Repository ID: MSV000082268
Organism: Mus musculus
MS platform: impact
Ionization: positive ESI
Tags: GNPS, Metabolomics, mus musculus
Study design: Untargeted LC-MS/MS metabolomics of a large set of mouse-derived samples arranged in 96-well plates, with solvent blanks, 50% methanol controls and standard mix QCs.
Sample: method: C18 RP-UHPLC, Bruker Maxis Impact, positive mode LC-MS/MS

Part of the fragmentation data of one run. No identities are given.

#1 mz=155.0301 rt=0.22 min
81.048:8 82.056:19 83.063:30 93.047:34 94.051:2 95.064:7 110.073:100 111.054:2 111.077:5 136.933:5

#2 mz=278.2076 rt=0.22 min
84.083:18 86.098:7 104.109:30 130.088:5 221.020:100 222.022:6

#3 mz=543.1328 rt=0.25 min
163.979:2 185.961:2 201.934:35 203.934:2 243.944:3 280.091:2 296.073:2 363.988:9 365.106:100 366.110:11 367.111:3 379.118:2 541.177:4 543.132:57

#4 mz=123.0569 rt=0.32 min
78.037:31 79.039:3 80.052:100 81.055:6 96.047:37 97.050:3 105.047:6 106.030:5 111.033:9 123.057:99

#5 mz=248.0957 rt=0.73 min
79.057:26 83.052:10 97.013:6 107.051:100 111.045:16 125.060:8 135.044:26 136.064:12 151.076:6 153.054:5 171.069:10

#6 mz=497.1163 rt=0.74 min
130.051:8 136.063:100 137.066:9 142.087:4 159.059:5 177.034:14 231.044:5 261.127:6 293.100:10 334.126:5 335.085:5 348.071:15 428.038:6 437.155:19

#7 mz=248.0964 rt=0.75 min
79.056:18 81.038:5 83.050:13 97.013:5 107.051:100 111.048:11 125.060:10 135.045:28 153.053:16 171.054:5

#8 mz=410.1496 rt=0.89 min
107.053:9 135.046:7 146.061:33 147.063:3 153.057:10 158.064:3 159.094:4 171.064:7 188.071:100 189.074:10 205.098:20 206.102:5 231.071:10 392.141:6

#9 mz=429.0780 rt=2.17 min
88.025:13 130.051:100 136.062:8 172.059:11 191.048:24 194.043:9 259.078:11 261.035:15 267.041:10 307.081:9 327.050:11 372.082:7 375.067:14 390.074:8

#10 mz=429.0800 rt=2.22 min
84.048:9 88.024:9 130.052:100 172.063:24 174.024:9 191.051:36 194.045:15 212.053:10 259.075:18 261.036:19 267.040:10 307.080:10 357.056:7 375.066:18

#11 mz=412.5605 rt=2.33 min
129.105:7 130.050:12 136.063:100 136.933:5 137.065:13 154.945:6 162.041:15 172.955:5 281.105:17 299.046:4 336.072:4 352.040:5 359.068:9 397.021:13

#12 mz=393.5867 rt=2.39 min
136.064:100 137.063:6 148.062:3 159.093:3 172.089:6 178.073:5 216.078:5 229.086:3 232.084:6 243.089:19 323.113:4 341.127:16 342.129:3 359.136:10

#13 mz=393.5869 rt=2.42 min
136.063:100 137.066:6 148.064:4 172.088:10 178.075:6 198.103:6 216.076:4 226.100:4 232.086:7 243.089:17 244.093:4 341.125:11 342.128:3 359.138:7

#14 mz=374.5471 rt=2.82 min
130.066:11 130.086:4 147.114:5 159.094:4 169.078:7 169.135:6 170.061:6 172.088:19 198.068:5 200.083:6 216.078:13 243.089:100 244.091:7 359.136:6

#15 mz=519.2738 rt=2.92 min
72.083:14 114.094:54 136.076:39 142.087:37 159.114:20 175.121:20 257.113:21 304.075:19 391.220:33 391.725:15 475.126:54 476.130:20 516.312:19 519.273:100

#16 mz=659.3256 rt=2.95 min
70.068:7 129.103:4 133.062:5 136.077:9 213.088:12 230.114:100 231.117:11 256.093:5 259.104:8 301.151:4 388.147:10 398.205:5 459.183:13 462.277:3

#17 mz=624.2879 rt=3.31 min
331.954:1 393.972:2 413.978:2 415.975:1 455.989:2 475.994:2 477.991:4 540.007:11 541.009:2 558.017:4 622.029:100

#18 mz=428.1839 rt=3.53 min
110.076:6 120.081:5 165.092:3 245.072:3 261.048:3 262.178:3 281.130:4 410.170:16 411.178:3 428.184:100

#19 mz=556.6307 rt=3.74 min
84.084:9 110.072:17 120.083:13 129.103:17 152.145:8 159.093:100 160.095:14 166.063:16 170.064:9 220.111:9 237.135:30 251.147:11 259.109:31 350.214:11

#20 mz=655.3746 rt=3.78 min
141.103:73 169.099:67 169.136:39 228.134:37 240.137:44 438.200:35 456.211:48 579.332:65 579.666:80 579.997:37 584.269:44 640.887:100 641.390:57 641.890:49

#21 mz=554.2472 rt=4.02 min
133.087:1 183.145:1 518.220:6 519.231:2 536.237:17 537.241:8 538.229:2 545.250:1 552.222:2 554.247:100

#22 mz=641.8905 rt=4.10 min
123.058:7 129.104:5 143.117:5 171.117:5 202.084:6 393.249:6 552.231:100 553.236:34 554.242:22 570.245:44 571.241:8 572.256:8 588.251:7

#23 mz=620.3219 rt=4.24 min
289.943:6 331.954:10 333.953:4 351.961:7 393.971:17 413.977:13 415.974:13 455.989:17 457.982:5 475.995:23 477.990:43 540.007:100 541.007:13 558.017:33

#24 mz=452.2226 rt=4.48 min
104.057:12 120.083:100 121.086:10 146.063:10 174.057:5 279.170:15 288.235:6

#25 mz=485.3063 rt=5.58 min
483.300:11 485.309:100

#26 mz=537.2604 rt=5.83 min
99.046:2 107.087:5 119.087:81 120.090:8 123.057:100 124.060:11 129.054:3 135.081:40 136.086:6 147.065:4 281.143:4 415.215:5 416.205:2 476.229:3

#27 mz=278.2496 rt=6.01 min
123.071:17 219.059:4 278.250:100

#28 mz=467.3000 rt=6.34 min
98.980:4 325.273:5 326.274:4 465.287:17 467.301:100

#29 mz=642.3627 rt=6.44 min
122.061:9 140.073:6 152.073:18 188.093:43 206.104:9 220.039:5 294.075:7 339.291:100 340.295:23 540.309:13 558.322:41 559.324:13 588.331:6 606.345:9

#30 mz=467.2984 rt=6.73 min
467.301:100 467.363:5

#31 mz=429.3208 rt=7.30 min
311.294:4 339.219:10 355.217:5 357.230:6 371.187:4 373.227:7 429.321:100

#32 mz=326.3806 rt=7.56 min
186.223:33 326.381:100

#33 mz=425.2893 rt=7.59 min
311.299:4 337.203:6 355.215:10 357.228:7 425.289:100

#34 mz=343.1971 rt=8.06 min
79.053:6 135.121:9 139.117:5 147.000:7 149.134:7 163.150:8 201.045:9 273.140:6 282.279:15 343.196:100

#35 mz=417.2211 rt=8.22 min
133.036:4 171.139:15 325.218:100 326.224:20 327.230:4

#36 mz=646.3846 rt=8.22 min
161.061:20 175.115:7 177.093:5 205.086:5 217.124:100 218.127:18 255.138:3 261.150:57 262.154:8 325.218:99 326.222:22 327.224:2 367.230:7 391.230:3

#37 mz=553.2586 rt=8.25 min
419.184:8 420.184:5 550.628:27 551.635:20 553.258:100

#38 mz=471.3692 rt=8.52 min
417.377:10 468.345:9 469.343:6 471.368:100

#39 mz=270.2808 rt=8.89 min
137.048:15 158.193:5 270.281:100

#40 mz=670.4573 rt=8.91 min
145.048:4 447.291:3 621.428:4 670.459:100

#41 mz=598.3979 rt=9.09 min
596.447:3 598.400:100

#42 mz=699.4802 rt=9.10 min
384.332:8 385.326:5 389.249:3 401.366:3 505.332:4 699.478:100

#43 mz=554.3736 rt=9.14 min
551.326:9 551.412:2 551.635:29 552.335:7 552.408:2 552.640:6 554.373:100

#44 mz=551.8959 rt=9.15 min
132.988:71 133.088:90 177.118:100

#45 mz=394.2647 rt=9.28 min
95.086:7 149.025:100 150.028:25 365.359:5 379.322:5

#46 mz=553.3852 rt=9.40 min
298.351:4 550.630:100 551.374:4 551.460:3 551.631:44 553.384:79

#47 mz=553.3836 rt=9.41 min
298.349:4 550.459:4 550.632:100 551.362:5 551.635:42 553.386:64

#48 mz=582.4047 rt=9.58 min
558.022:7 580.429:3 582.405:100

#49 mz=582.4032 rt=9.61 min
558.020:8 582.406:100

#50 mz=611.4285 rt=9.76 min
173.154:3 611.425:100

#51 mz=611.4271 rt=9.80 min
173.154:3 608.489:2 611.428:100

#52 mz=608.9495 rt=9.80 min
607.415:100

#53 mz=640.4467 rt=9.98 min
640.449:100

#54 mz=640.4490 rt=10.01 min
640.444:100 640.948:86

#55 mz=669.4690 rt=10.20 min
173.154:5 669.468:100

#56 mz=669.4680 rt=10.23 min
669.466:100

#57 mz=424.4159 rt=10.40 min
142.162:6 144.143:11 158.156:65 159.158:7 172.175:5 200.203:7 242.250:100 243.253:16 256.263:14 257.280:6 368.390:6 424.418:54
